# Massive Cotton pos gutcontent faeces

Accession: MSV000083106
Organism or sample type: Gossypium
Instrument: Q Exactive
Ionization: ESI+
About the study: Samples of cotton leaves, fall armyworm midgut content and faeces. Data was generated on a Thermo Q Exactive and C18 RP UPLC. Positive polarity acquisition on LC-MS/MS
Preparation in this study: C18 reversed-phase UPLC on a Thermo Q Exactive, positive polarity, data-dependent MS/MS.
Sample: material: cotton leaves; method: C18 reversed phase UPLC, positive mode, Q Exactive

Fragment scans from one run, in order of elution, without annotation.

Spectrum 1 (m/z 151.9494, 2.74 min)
68.983 [7%]
69.984 [17%]
82.014 [10%]
83.015 [31%]
83.018 [4%]
86.993 [6%]
87.994 [16%]
100.025 [8%]
101.025 [28%]
106.004 [7%]
107.960 [8%]
110.009 [10%]
111.010 [41%]
128.020 [21%]
129.020 [100%]
133.999 [5%]
147.030 [7%]

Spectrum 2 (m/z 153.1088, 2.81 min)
95.061 [50%]
96.058 [13%]
96.064 [100%]
113.091 [6%]
135.946 [9%]
136.087 [4%]
137.090 [56%]

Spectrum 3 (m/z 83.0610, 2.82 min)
55.055 [4%]
62.025 [42%]
63.023 [16%]
71.030 [100%]
72.029 [33%]
83.061 [24%]

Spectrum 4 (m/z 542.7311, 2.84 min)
122.925 [100%]
206.886 [87%]
215.845 [6%]
290.848 [29%]

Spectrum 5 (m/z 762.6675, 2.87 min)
122.925 [100%]
190.912 [21%]
206.886 [66%]
274.873 [48%]
290.847 [47%]
358.834 [7%]
426.822 [6%]

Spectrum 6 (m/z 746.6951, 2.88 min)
122.925 [100%]
190.912 [23%]
206.886 [46%]
228.071 [4%]
258.900 [10%]
274.873 [45%]
290.847 [33%]
306.826 [4%]
358.835 [5%]
424.050 [5%]
710.146 [4%]

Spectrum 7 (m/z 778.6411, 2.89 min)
122.925 [100%]
190.912 [11%]
206.886 [95%]
231.779 [4%]
274.873 [18%]
290.848 [67%]
338.844 [5%]
358.835 [7%]
442.795 [10%]
503.904 [4%]
759.503 [5%]

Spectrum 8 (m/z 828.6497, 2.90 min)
122.925 [100%]
151.169 [5%]
190.912 [23%]
206.886 [59%]
225.766 [5%]
258.900 [7%]
274.873 [49%]
290.846 [30%]
333.982 [5%]
342.860 [6%]
345.198 [5%]
358.835 [6%]
407.984 [5%]
426.821 [6%]
442.795 [6%]
495.538 [5%]
516.908 [5%]
612.501 [5%]
629.545 [5%]

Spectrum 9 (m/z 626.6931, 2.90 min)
122.925 [100%]
206.886 [87%]
290.847 [58%]
398.740 [4%]
422.024 [5%]

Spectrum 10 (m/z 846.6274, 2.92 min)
69.056 [4%]
122.925 [100%]
190.912 [22%]
206.886 [67%]
274.873 [46%]
275.875 [4%]
290.847 [61%]
320.867 [6%]
358.834 [8%]
377.398 [5%]
426.822 [5%]
442.796 [14%]
654.511 [5%]
785.606 [5%]
793.048 [5%]
826.383 [5%]

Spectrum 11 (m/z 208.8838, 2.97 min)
121.966 [6%]
122.925 [31%]
124.923 [55%]
135.982 [8%]
153.993 [100%]
192.069 [5%]

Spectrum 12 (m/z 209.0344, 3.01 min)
121.966 [5%]
122.925 [9%]
124.923 [17%]
135.982 [5%]
153.992 [100%]
163.988 [5%]
192.069 [5%]
209.035 [41%]
